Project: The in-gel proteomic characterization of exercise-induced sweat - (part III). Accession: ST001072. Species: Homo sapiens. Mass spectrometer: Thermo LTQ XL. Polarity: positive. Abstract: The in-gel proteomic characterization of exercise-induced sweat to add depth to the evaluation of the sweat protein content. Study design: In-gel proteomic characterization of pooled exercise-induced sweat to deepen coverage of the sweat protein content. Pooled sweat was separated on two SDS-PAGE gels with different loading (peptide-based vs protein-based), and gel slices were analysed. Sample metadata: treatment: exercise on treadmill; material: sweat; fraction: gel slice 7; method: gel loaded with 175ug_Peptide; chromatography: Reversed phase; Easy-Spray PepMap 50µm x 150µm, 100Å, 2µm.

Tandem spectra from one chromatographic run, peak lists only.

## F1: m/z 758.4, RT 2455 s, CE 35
M/Z,Int.
359.1,0.06
383.2,0.05
480.3,0.09
549.4,0.05
566.5,0.05
567.5,0.06
584.4,0.04
590.4,0.05
635.8,0.06
644.0,0.10
661.5,0.05
664.7,0.06
669.9,0.05
680.5,0.07
696.2,0.08
698.4,0.15
710.8,0.04
711.9,0.05
713.5,0.06
714.4,0.22
721.9,0.11
722.6,0.06
723.5,0.08
724.6,0.05
738.3,0.06
739.4,0.13
740.3,1.00
741.4,0.55

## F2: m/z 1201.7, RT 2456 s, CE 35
M/Z,Int.
713.4,0.08
758.5,0.18
798.5,0.06
808.5,0.07
826.6,0.11
827.6,0.06
836.7,0.09
845.5,0.18
932.5,0.07
940.7,0.25
951.1,0.09
983.7,0.06
1009.6,0.09
1027.6,0.20
1044.6,0.07
1045.7,0.32
1124.8,0.08
1136.6,0.07
1141.6,0.60
1153.9,0.07
1157.9,0.39
1165.8,0.19
1166.7,0.31
1167.7,0.09
1171.8,0.30
1183.2,0.29
1183.8,1.00
1184.8,0.51

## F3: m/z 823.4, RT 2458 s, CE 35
M/Z,Int.
359.3,0.04
465.2,0.03
472.2,0.03
568.3,0.03
579.3,0.03
585.1,0.04
597.2,0.08
668.4,0.04
686.4,0.07
692.5,0.05
701.0,0.03
708.8,0.09
710.6,0.08
729.8,0.04
761.2,0.03
764.0,0.03
776.9,0.03
777.5,0.04
778.6,0.05
779.5,0.08
787.0,0.12
787.7,0.12
788.5,0.05
794.8,0.04
795.5,0.36
804.2,0.03
805.3,1.00
806.5,0.09

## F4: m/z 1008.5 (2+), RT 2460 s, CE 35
M/Z,Int.
601.2,0.08
758.6,0.32
780.1,0.17
827.8,0.14
836.7,1.00
845.5,0.28
894.1,0.17
932.6,0.72
933.6,0.12
942.5,0.16
951.2,0.73
951.8,0.31
971.5,0.45
972.5,0.21
976.4,0.10
990.1,0.16
990.9,0.27
991.8,0.09
1045.6,0.61
1046.7,0.15
1084.6,0.28
1171.7,0.16
1201.8,0.52
1202.9,0.13
1240.6,0.10
1314.7,0.24
1315.9,0.11
1427.8,0.10

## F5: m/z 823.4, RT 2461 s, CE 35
M/Z,Int.
359.1,0.05
465.4,0.04
472.3,0.05
568.3,0.06
585.4,0.07
597.5,0.08
676.3,0.04
686.6,0.11
692.5,0.05
701.0,0.08
709.0,0.09
710.3,0.11
729.8,0.04
759.0,0.03
759.6,0.04
761.4,0.06
763.7,0.05
777.3,0.04
779.5,0.10
784.7,0.04
786.9,0.14
787.7,0.14
788.5,0.04
795.4,0.46
802.9,0.09
804.4,0.13
805.4,1.00
806.4,0.14

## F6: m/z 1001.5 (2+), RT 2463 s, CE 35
M/Z,Int.
572.1,0.10
589.3,0.09
594.4,0.11
651.1,0.13
667.4,0.14
685.4,0.12
702.2,0.11
758.4,0.34
759.5,0.10
773.2,0.12
829.8,1.00
845.5,0.26
887.4,0.19
932.5,0.69
933.6,0.20
934.8,0.10
935.9,0.16
944.1,0.79
944.8,0.59
955.8,0.09
983.8,0.67
984.7,0.16
1045.6,0.78
1046.7,0.26
1070.6,0.21
1187.6,0.60
1188.7,0.34
1300.9,0.21

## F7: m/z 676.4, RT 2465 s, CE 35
M/Z,Int.
239.1,0.06
291.3,0.06
331.2,0.12
349.2,0.10
352.1,0.07
362.2,0.08
437.2,0.16
447.3,0.17
450.4,0.11
465.3,0.44
554.0,0.06
562.0,0.14
563.1,0.07
582.0,0.10
583.1,0.09
616.2,0.07
617.0,0.08
629.9,0.10
630.8,0.06
632.0,0.22
640.1,0.24
641.0,0.09
648.5,0.31
656.0,0.13
657.3,0.19
658.0,1.00
658.7,0.32
659.4,0.27

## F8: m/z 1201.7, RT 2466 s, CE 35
M/Z,Int.
584.0,0.06
695.3,0.07
713.6,0.08
758.5,0.15
808.8,0.05
826.5,0.27
845.6,0.07
932.2,0.06
932.8,0.06
940.8,0.15
1009.9,0.11
1026.8,0.06
1027.7,0.16
1044.8,0.10
1045.7,0.21
1123.6,0.09
1124.8,0.11
1136.9,0.07
1140.5,0.10
1141.8,0.44
1148.7,0.07
1156.8,0.06
1157.8,0.19
1165.9,0.17
1166.7,0.21
1171.6,0.29
1183.7,1.00
1184.7,0.50

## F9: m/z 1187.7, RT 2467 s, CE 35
M/Z,Int.
681.5,0.05
758.6,0.08
812.6,0.10
827.7,0.04
829.6,0.05
845.5,0.05
995.7,0.06
1013.5,0.15
1030.9,0.09
1031.7,0.17
1092.5,0.05
1109.4,0.11
1122.4,0.06
1123.9,0.05
1125.7,0.07
1127.1,0.09
1127.8,0.30
1139.8,0.06
1140.8,0.05
1143.0,0.11
1143.8,0.25
1149.4,0.06
1151.8,0.10
1152.7,0.08
1157.8,0.26
1168.5,0.07
1169.7,1.00
1170.7,0.41

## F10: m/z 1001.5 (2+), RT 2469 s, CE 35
M/Z,Int.
594.4,0.09
685.2,0.14
758.4,0.31
759.5,0.08
829.7,0.66
830.7,0.15
845.5,0.28
846.6,0.08
887.9,0.08
932.6,0.50
933.6,0.22
935.7,0.14
944.3,1.00
945.2,0.23
956.5,0.11
957.9,0.08
969.2,0.09
970.4,0.10
971.7,0.12
983.9,0.48
1045.6,0.55
1046.6,0.28
1070.3,0.18
1071.7,0.11
1187.8,0.50
1188.9,0.27
1300.9,0.21
1302.0,0.08

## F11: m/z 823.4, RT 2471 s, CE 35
M/Z,Int.
359.2,0.08
455.4,0.04
465.3,0.05
585.4,0.09
597.4,0.08
686.4,0.10
687.3,0.05
692.0,0.04
692.6,0.04
701.0,0.06
709.1,0.11
710.3,0.15
729.9,0.05
760.6,0.04
762.6,0.05
763.9,0.04
769.3,0.07
777.3,0.14
778.7,0.12
779.6,0.14
786.9,0.17
787.6,0.16
788.4,0.05
795.5,0.55
802.7,0.09
804.7,0.41
805.4,1.00
806.4,0.18

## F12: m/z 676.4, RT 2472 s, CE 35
M/Z,Int.
239.2,0.10
331.3,0.12
362.2,0.07
437.4,0.21
447.3,0.13
450.4,0.07
465.3,0.48
540.2,0.08
554.1,0.09
562.0,0.17
563.2,0.12
572.1,0.07
581.9,0.15
583.0,0.13
614.3,0.07
617.0,0.08
629.8,0.15
631.2,0.13
632.1,0.18
633.1,0.08
637.9,0.06
640.2,0.36
648.4,0.51
656.0,0.14
657.8,1.00
658.5,0.69
659.4,0.29
666.8,0.08

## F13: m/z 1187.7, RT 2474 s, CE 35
M/Z,Int.
758.3,0.06
812.5,0.15
845.7,0.05
914.6,0.07
926.7,0.11
932.5,0.07
995.6,0.08
1013.6,0.13
1030.9,0.16
1031.8,0.19
1080.6,0.08
1121.1,0.06
1123.1,0.06
1127.7,0.33
1133.9,0.06
1139.6,0.06
1140.7,0.09
1143.7,0.32
1151.6,0.14
1152.8,0.12
1153.9,0.05
1155.4,0.08
1157.3,0.06
1157.9,0.27
1166.6,0.05
1168.9,0.14
1169.7,1.00
1170.7,0.52

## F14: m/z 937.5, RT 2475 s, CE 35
M/Z,Int.
465.3,0.13
473.2,0.22
592.5,0.08
610.2,0.08
766.0,0.07
800.8,0.19
823.0,0.24
824.2,0.13
864.7,0.10
891.3,0.08
892.4,0.14
893.4,0.13
900.4,0.07
901.1,0.22
902.2,0.27
905.7,0.09
906.7,0.07
907.7,0.10
908.6,0.17
909.6,0.36
911.0,0.10
913.1,0.08
917.1,0.10
918.1,0.12
919.0,0.64
919.7,1.00
920.5,0.38
923.0,0.18

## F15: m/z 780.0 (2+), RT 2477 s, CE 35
M/Z,Int.
480.4,0.10
514.4,0.23
551.2,0.10
601.5,0.23
602.1,0.13
627.4,0.17
658.2,0.33
664.5,0.13
666.3,0.20
714.5,0.09
734.2,0.10
743.4,0.11
744.5,0.22
751.5,0.18
758.5,0.25
759.4,0.13
760.3,0.08
761.4,0.52
762.4,1.00
763.4,0.14
770.9,0.22
771.7,0.11
845.4,0.16
932.5,0.57
933.6,0.23
1045.6,0.35
1046.6,0.23
1201.6,0.12

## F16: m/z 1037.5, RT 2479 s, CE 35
M/Z,Int.
536.2,0.08
553.4,0.09
571.4,0.26
586.5,0.11
597.3,0.09
614.3,0.16
664.2,0.20
682.4,0.10
683.5,0.09
699.3,0.40
711.4,0.28
716.4,0.13
728.5,0.27
809.8,0.22
810.4,0.40
827.5,0.16
829.2,0.08
846.5,0.09
873.5,0.17
874.5,0.31
891.4,0.60
909.5,0.24
950.7,0.13
1000.7,0.11
1002.7,0.11
1018.7,0.18
1019.5,0.74
1020.5,1.00

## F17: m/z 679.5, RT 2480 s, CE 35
M/Z,Int.
209.1,0.07
226.3,0.03
322.3,0.04
326.1,0.04
336.2,0.06
435.3,0.19
452.3,0.06
453.6,0.05
471.4,0.02
543.0,0.04
548.4,0.07
552.8,0.03
557.3,0.02
562.4,0.03
565.0,0.04
566.0,0.02
566.8,0.03
585.0,0.06
586.0,0.03
619.8,0.04
633.1,0.02
635.1,0.03
635.9,0.03
643.2,0.09
649.2,0.02
658.9,0.07
660.3,0.08
661.5,1.00

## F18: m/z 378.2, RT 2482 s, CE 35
M/Z,Int.
237.0,0.09
262.1,0.04
264.9,1.00
332.5,0.06
333.3,0.14
334.4,0.06
335.2,0.03
337.1,0.05
349.3,0.02
350.1,0.03
359.2,0.07
360.0,0.37
360.9,0.17
378.1,0.04

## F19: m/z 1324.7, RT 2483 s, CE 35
M/Z,Int.
553.5,0.07
571.3,0.06
631.5,0.06
699.3,0.23
727.3,0.08
728.3,0.07
792.2,0.07
810.4,0.10
891.5,0.06
932.8,0.06
953.4,0.06
1019.5,0.15
1020.6,0.14
1037.6,1.00
1045.5,0.07
1150.7,0.15
1185.3,0.06
1201.9,0.09
1277.3,0.20
1287.9,0.13
1288.7,0.10
1289.6,0.07
1295.4,0.10
1302.0,0.09
1303.6,0.06
1305.7,0.60
1306.6,0.67
1307.7,0.50

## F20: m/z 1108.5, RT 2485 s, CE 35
M/Z,Int.
447.2,0.10
465.3,0.15
627.3,0.17
644.4,0.57
763.5,0.14
781.4,0.11
823.6,0.13
829.6,0.14
845.6,0.10
882.3,0.21
932.5,0.20
937.7,0.19
943.5,0.11
944.2,0.15
954.1,0.16
994.0,0.23
995.3,0.12
1045.6,0.29
1046.6,0.12
1063.5,0.12
1064.5,0.15
1072.6,0.09
1073.6,0.18
1080.3,0.21
1089.3,0.25
1090.4,0.62
1091.5,1.00
1093.7,0.12

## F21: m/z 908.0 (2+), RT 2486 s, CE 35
M/Z,Int.
377.9,0.07
571.5,0.06
673.2,0.06
742.5,0.08
760.3,0.33
761.2,0.07
772.0,0.08
778.2,0.16
785.8,0.05
793.8,0.11
813.8,0.06
827.7,0.06
846.9,0.06
862.0,0.11
864.0,0.10
865.0,0.06
871.9,0.12
885.7,0.06
887.6,0.06
889.8,0.49
890.7,0.26
891.4,0.06
893.3,0.07
1037.6,1.00
1038.6,0.34
1150.8,0.06
1324.7,0.08
1325.7,0.06

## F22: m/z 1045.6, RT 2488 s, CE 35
M/Z,Int.
408.3,0.04
521.2,0.04
573.4,0.04
616.4,0.04
634.3,0.04
741.5,0.05
758.6,0.11
827.5,0.04
845.6,0.06
922.8,0.04
930.9,0.04
952.0,0.04
966.3,0.03
980.8,0.05
983.7,0.07
984.7,0.04
997.8,0.08
1001.6,0.23
1005.6,0.04
1008.9,0.05
1009.7,0.06
1010.6,0.11
1015.0,0.04
1015.7,0.24
1024.9,0.05
1026.0,0.06
1027.5,1.00
1028.6,0.43

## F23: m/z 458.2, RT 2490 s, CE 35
M/Z,Int.
229.1,0.13
230.1,0.14
325.2,0.04
342.1,0.04
343.1,0.13
345.0,0.82
356.0,0.05
364.2,0.06
373.1,0.06
395.0,0.12
396.3,0.05
399.1,0.05
412.0,0.08
413.2,0.14
414.2,0.15
415.0,0.21
415.8,0.05
416.9,0.15
422.3,0.16
423.2,0.13
429.5,0.10
430.2,0.51
431.2,0.04
437.9,0.13
439.4,0.23
440.1,1.00
441.1,0.37
458.1,0.06

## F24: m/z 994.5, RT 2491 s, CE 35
M/Z,Int.
465.4,0.06
530.4,0.08
739.7,0.07
756.2,0.06
759.6,0.07
768.6,0.06
830.2,0.07
857.6,0.05
863.5,0.06
879.4,0.10
880.2,0.06
881.5,0.18
932.5,0.13
933.5,0.13
936.5,0.07
937.8,0.05
949.0,0.09
949.9,0.11
950.6,0.16
956.0,0.08
958.5,0.34
959.6,0.16
966.0,0.12
966.7,0.41
971.9,0.07
975.9,0.46
976.7,1.00
977.7,0.86

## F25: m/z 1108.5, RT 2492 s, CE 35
M/Z,Int.
437.4,0.08
465.1,0.16
627.3,0.14
644.3,0.52
645.4,0.18
763.4,0.17
764.3,0.11
823.3,0.11
829.9,0.13
882.3,0.28
883.4,0.13
932.5,0.19
933.7,0.08
937.6,0.22
938.6,0.12
944.2,0.18
954.3,0.08
994.1,0.18
994.8,0.17
999.9,0.08
1045.7,0.14
1073.6,0.10
1080.5,0.11
1081.8,0.08
1086.8,0.08
1090.5,0.30
1091.5,1.00
1092.7,0.38

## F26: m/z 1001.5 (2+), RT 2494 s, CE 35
M/Z,Int.
685.1,0.11
702.3,0.13
714.6,0.12
758.4,0.24
759.5,0.11
829.8,1.00
837.3,0.16
845.4,0.32
846.5,0.13
886.6,0.13
887.5,0.13
932.5,0.72
933.6,0.28
934.8,0.13
943.1,0.16
944.1,0.73
944.8,0.42
956.6,0.11
964.6,0.16
969.5,0.14
982.7,0.44
983.8,0.47
1045.6,0.74
1046.7,0.21
1070.6,0.24
1187.7,0.68
1188.7,0.20
1300.8,0.12

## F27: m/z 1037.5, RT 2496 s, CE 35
M/Z,Int.
571.2,0.21
586.4,0.15
682.6,0.20
699.3,0.43
711.5,0.16
792.7,0.12
809.4,0.11
810.6,0.45
827.6,0.11
873.4,0.13
874.4,0.16
891.5,0.50
900.7,0.14
909.3,0.27
922.7,0.23
923.7,0.19
924.7,0.25
950.6,0.12
952.1,0.16
974.0,0.14
976.1,0.11
990.9,0.16
1001.2,0.22
1002.0,0.13
1010.4,0.22
1018.9,0.72
1019.7,1.00
1020.7,0.80

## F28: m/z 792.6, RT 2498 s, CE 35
M/Z,Int.
322.2,0.15
341.3,0.02
435.3,0.20
453.4,0.03
548.5,0.24
566.6,0.03
584.5,0.02
661.5,0.41
679.6,0.16
774.6,1.00

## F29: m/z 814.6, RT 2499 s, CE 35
M/Z,Int.
344.2,0.04
362.3,0.07
380.4,0.04
457.3,0.18
458.4,0.05
475.3,0.17
476.4,0.05
493.5,0.08
547.5,0.03
570.5,0.17
571.6,0.06
587.6,0.03
588.5,0.31
589.5,0.10
605.7,0.02
606.5,0.06
683.5,0.14
684.6,0.06
701.5,0.55
702.6,0.18
719.6,0.04
772.6,0.04
778.8,0.03
796.7,1.00
797.7,0.43
812.6,0.03
814.6,0.56

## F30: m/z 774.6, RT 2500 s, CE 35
M/Z,Int.
228.2,0.03
321.2,0.07
322.2,0.43
339.3,0.07
340.5,0.04
341.4,0.10
434.5,0.16
435.4,0.52
436.4,0.06
452.4,0.17
453.5,0.04
454.4,0.09
530.5,0.06
547.5,0.22
548.5,0.71
549.5,0.04
565.5,0.17
566.5,0.04
643.0,0.05
643.6,0.12
660.0,0.06
660.8,0.25
661.6,1.00
678.7,0.07
730.0,0.03
754.1,0.03
755.2,0.03
756.4,0.37

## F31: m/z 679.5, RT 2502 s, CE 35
M/Z,Int.
209.2,0.10
228.2,0.04
322.2,0.43
323.2,0.04
339.4,0.07
340.4,0.06
341.3,0.04
434.8,0.13
435.5,0.33
436.4,0.03
452.4,0.17
453.4,0.14
454.4,0.05
543.0,0.03
547.7,0.08
548.5,0.39
557.1,0.04
565.4,0.66
566.5,0.53
585.1,0.06
586.0,0.03
617.3,0.03
635.1,0.04
640.8,0.04
642.9,0.08
659.0,0.05
660.6,0.33
661.6,1.00

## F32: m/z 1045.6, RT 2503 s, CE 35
M/Z,Int.
408.3,0.04
521.3,0.09
634.3,0.04
741.4,0.12
758.5,0.17
827.5,0.07
845.6,0.07
853.1,0.05
908.9,0.05
914.5,0.04
922.1,0.05
967.6,0.06
983.5,0.07
984.6,0.04
985.8,0.07
992.0,0.06
997.7,0.09
998.9,0.06
1001.5,0.28
1003.8,0.05
1009.5,0.12
1010.6,0.11
1015.7,0.33
1018.0,0.05
1026.0,0.05
1027.0,0.21
1027.6,1.00
1028.6,0.48

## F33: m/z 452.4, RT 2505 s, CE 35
M/Z,Int.
208.0,0.03
209.1,0.16
226.3,0.28
227.2,0.03
321.7,0.10
322.4,0.23
331.1,0.02
339.3,1.00
340.2,0.06
357.0,0.04
359.0,0.05
367.4,0.02
393.1,0.04
406.1,0.03
407.2,0.03
408.0,0.07
409.1,0.08
410.9,0.02
415.9,0.08
424.0,0.04
425.1,0.03
431.0,0.03
432.1,0.03
433.3,0.12
434.1,0.61
435.1,0.71
443.0,0.02
452.7,0.04

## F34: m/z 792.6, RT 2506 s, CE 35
M/Z,Int.
322.2,0.15
341.4,0.02
435.4,0.17
453.4,0.02
548.5,0.23
566.5,0.04
584.5,0.02
661.6,0.40
679.6,0.17
774.6,1.00

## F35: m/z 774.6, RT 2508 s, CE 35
M/Z,Int.
321.6,0.13
322.3,0.45
339.2,0.11
341.3,0.17
434.5,0.20
435.3,0.68
436.4,0.06
452.4,0.20
454.5,0.10
530.5,0.06
547.7,0.30
548.6,0.70
549.6,0.06
565.5,0.17
566.4,0.05
595.2,0.07
638.0,0.06
643.5,0.18
659.9,0.08
660.8,0.47
661.6,1.00
678.6,0.09
714.6,0.07
737.8,0.09
754.1,0.08
755.8,0.35
756.7,0.49
764.7,0.05

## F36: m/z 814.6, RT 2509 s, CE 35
M/Z,Int.
362.2,0.07
457.4,0.17
458.4,0.05
475.4,0.24
476.4,0.06
493.5,0.08
513.5,0.04
570.4,0.23
571.4,0.08
588.0,0.11
588.6,0.33
589.5,0.13
606.7,0.06
683.5,0.18
684.6,0.06
699.7,0.05
700.9,0.19
701.7,0.57
702.7,0.22
719.5,0.04
767.9,0.04
777.9,0.07
778.8,0.05
795.1,0.04
796.2,0.44
796.8,1.00
797.8,0.57
814.6,0.71

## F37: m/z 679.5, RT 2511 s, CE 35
M/Z,Int.
209.2,0.12
322.3,0.34
339.3,0.09
341.4,0.11
435.2,0.56
452.4,0.13
453.5,0.23
471.2,0.05
543.1,0.10
547.4,0.07
548.5,0.52
556.8,0.06
564.8,0.11
565.5,0.69
566.5,0.56
585.0,0.17
586.0,0.10
607.7,0.05
632.9,0.12
635.1,0.14
641.2,0.10
642.4,0.06
643.2,0.18
644.1,0.08
658.9,0.20
660.1,0.10
660.9,1.00
661.7,0.94

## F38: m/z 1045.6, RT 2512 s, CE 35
M/Z,Int.
504.3,0.03
521.6,0.04
539.0,0.05
573.5,0.04
590.5,0.04
652.3,0.04
724.5,0.05
741.5,0.07
758.4,0.19
828.6,0.06
845.6,0.06
908.9,0.05
922.8,0.04
930.8,0.07
931.7,0.04
983.5,0.06
991.5,0.04
992.7,0.04
997.6,0.07
998.6,0.05
1001.6,0.28
1008.4,0.04
1009.5,0.16
1010.5,0.11
1015.6,0.23
1027.0,0.39
1027.6,1.00
1028.6,0.43

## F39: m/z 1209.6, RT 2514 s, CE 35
M/Z,Int.
701.5,0.03
745.2,0.04
937.6,0.04
951.2,0.03
954.4,0.03
1037.8,0.03
1059.2,0.03
1078.4,0.04
1090.7,0.03
1094.3,0.03
1096.5,0.04
1108.7,0.09
1124.5,0.03
1147.4,0.05
1148.3,0.04
1155.7,0.03
1165.0,0.19
1165.6,0.37
1172.6,0.05
1173.6,0.12
1174.7,0.15
1177.3,0.04
1181.6,0.10
1182.8,0.04
1186.3,0.04
1191.0,0.08
1191.7,1.00
1192.6,0.35

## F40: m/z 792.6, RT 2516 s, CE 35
M/Z,Int.
321.7,0.03
322.3,0.16
341.2,0.02
434.8,0.04
435.4,0.19
453.4,0.03
548.4,0.28
566.5,0.04
584.5,0.03
661.6,0.46
679.6,0.19
774.1,0.18
774.7,1.00

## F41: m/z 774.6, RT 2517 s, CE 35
M/Z,Int.
322.3,0.40
341.4,0.11
434.5,0.20
435.4,0.61
452.4,0.17
454.4,0.10
547.5,0.26
548.5,0.74
565.5,0.17
566.6,0.08
594.7,0.12
638.0,0.09
643.7,0.15
651.2,0.10
652.0,0.12
659.9,0.15
660.9,0.33
661.6,1.00
678.5,0.09
679.9,0.08
681.0,0.09
727.6,0.08
730.3,0.09
737.9,0.12
755.6,0.40
756.3,0.32
756.9,0.40
765.2,0.10

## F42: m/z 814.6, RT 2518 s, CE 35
M/Z,Int.
362.2,0.08
457.3,0.22
458.5,0.06
475.4,0.18
476.4,0.05
493.4,0.07
513.5,0.07
570.6,0.21
588.5,0.34
589.5,0.10
606.5,0.10
683.6,0.15
684.6,0.07
698.8,0.05
699.8,0.06
700.8,0.13
701.6,0.44
702.7,0.22
720.0,0.07
770.3,0.06
772.5,0.05
778.2,0.09
779.0,0.06
793.9,0.06
796.0,0.53
796.8,1.00
797.6,0.46
814.6,0.62

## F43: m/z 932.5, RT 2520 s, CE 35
M/Z,Int.
391.0,0.06
503.3,0.04
521.1,0.08
539.3,0.04
698.6,0.05
741.5,0.11
758.5,0.16
809.7,0.05
817.9,0.08
827.7,0.05
867.7,0.04
868.9,0.04
870.3,0.05
871.0,0.05
879.2,0.05
884.6,0.07
885.8,0.05
886.7,0.06
888.5,0.23
895.5,0.04
896.6,0.13
897.8,0.08
902.6,0.29
910.8,0.05
911.9,0.06
912.9,0.05
914.5,1.00
915.6,0.33

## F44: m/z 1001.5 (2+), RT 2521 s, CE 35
M/Z,Int.
594.6,0.15
702.3,0.19
758.5,0.47
759.5,0.17
773.4,0.25
820.8,0.16
829.5,0.75
830.2,0.57
837.4,0.19
845.7,0.45
846.7,0.16
887.7,0.15
932.6,1.00
933.6,0.36
934.8,0.14
935.8,0.17
944.0,0.87
944.6,0.70
980.1,0.18
983.3,0.38
984.2,0.38
1045.6,0.88
1046.7,0.51
1070.6,0.23
1187.8,0.71
1188.8,0.37
1300.9,0.27
1413.9,0.17

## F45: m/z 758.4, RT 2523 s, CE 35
M/Z,Int.
480.4,0.13
566.5,0.07
567.5,0.09
584.3,0.09
602.6,0.08
621.9,0.08
627.5,0.08
636.0,0.07
644.0,0.20
645.2,0.09
663.5,0.09
664.1,0.12
665.0,0.10
680.5,0.11
694.9,0.09
696.3,0.13
697.4,0.07
698.5,0.29
712.2,0.10
713.3,0.08
714.5,0.32
722.2,0.22
723.3,0.16
724.5,0.09
738.0,0.07
739.8,0.79
740.6,1.00
741.4,0.76

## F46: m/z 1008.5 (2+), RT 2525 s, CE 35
M/Z,Int.
601.4,0.08
714.8,0.08
758.4,0.27
780.2,0.12
827.7,0.10
836.9,0.84
845.5,0.24
894.1,0.09
932.5,0.66
933.6,0.12
942.8,0.13
951.4,1.00
969.9,0.08
971.6,0.55
972.5,0.08
990.0,0.13
991.0,0.27
991.9,0.10
1045.7,0.61
1046.6,0.18
1084.7,0.24
1085.7,0.11
1171.6,0.12
1201.7,0.56
1202.8,0.16
1240.6,0.09
1314.8,0.22
1428.0,0.09

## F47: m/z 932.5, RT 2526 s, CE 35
M/Z,Int.
521.3,0.15
539.4,0.08
572.8,0.05
698.5,0.07
723.3,0.06
741.4,0.19
758.4,0.16
795.9,0.05
817.7,0.09
818.6,0.05
867.8,0.04
870.4,0.10
871.6,0.06
879.9,0.05
884.5,0.09
885.8,0.11
888.5,0.34
894.1,0.06
895.4,0.06
896.4,0.14
897.5,0.12
898.6,0.08
901.9,0.06
902.6,0.28
912.2,0.05
913.7,0.23
914.5,1.00
915.5,0.31

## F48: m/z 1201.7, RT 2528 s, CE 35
M/Z,Int.
713.4,0.07
758.4,0.17
808.7,0.07
826.7,0.26
836.6,0.08
845.4,0.09
932.4,0.21
940.6,0.13
951.1,0.14
951.9,0.08
1009.6,0.15
1027.7,0.17
1044.7,0.09
1045.6,0.35
1123.8,0.15
1124.9,0.08
1141.1,0.19
1141.8,0.26
1153.7,0.11
1157.3,0.08
1157.9,0.22
1165.9,0.09
1166.8,0.20
1167.8,0.06
1171.7,0.34
1183.1,0.10
1183.7,1.00
1184.7,0.46

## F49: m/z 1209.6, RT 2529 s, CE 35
M/Z,Int.
701.7,0.03
727.2,0.03
728.4,0.03
746.3,0.03
823.5,0.03
824.3,0.04
937.5,0.02
938.6,0.04
1079.6,0.03
1108.5,0.07
1109.4,0.04
1147.7,0.06
1148.8,0.04
1156.3,0.03
1157.1,0.03
1164.9,0.09
1165.7,0.30
1166.7,0.32
1173.8,0.05
1174.5,0.17
1175.5,0.06
1177.8,0.03
1181.5,0.14
1182.6,0.13
1190.3,0.03
1191.5,0.71
1192.6,1.00
1193.6,0.24

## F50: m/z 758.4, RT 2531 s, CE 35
M/Z,Int.
262.2,0.05
434.2,0.05
480.3,0.11
489.4,0.06
566.7,0.09
584.4,0.05
601.6,0.05
622.0,0.09
635.8,0.11
644.0,0.21
663.7,0.11
664.7,0.14
693.3,0.05
696.4,0.08
698.4,0.23
699.3,0.05
705.4,0.06
711.8,0.07
713.8,0.12
714.5,0.24
722.0,0.16
723.0,0.07
723.8,0.09
738.3,0.11
739.3,0.19
740.3,1.00
741.4,0.54
749.1,0.09

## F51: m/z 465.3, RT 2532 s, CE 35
M/Z,Int.
211.2,0.04
239.2,0.05
251.2,0.04
319.2,0.05
335.7,0.03
336.4,0.02
351.3,0.03
352.3,0.12
362.2,0.07
370.9,0.06
380.2,0.16
391.6,0.03
393.2,0.03
403.3,0.03
407.1,0.04
409.0,0.02
419.2,0.10
420.5,0.05
421.1,0.13
422.1,0.03
424.0,0.03
429.1,0.11
437.4,0.44
438.7,0.02
445.0,0.07
446.6,0.17
447.2,1.00
448.2,0.10
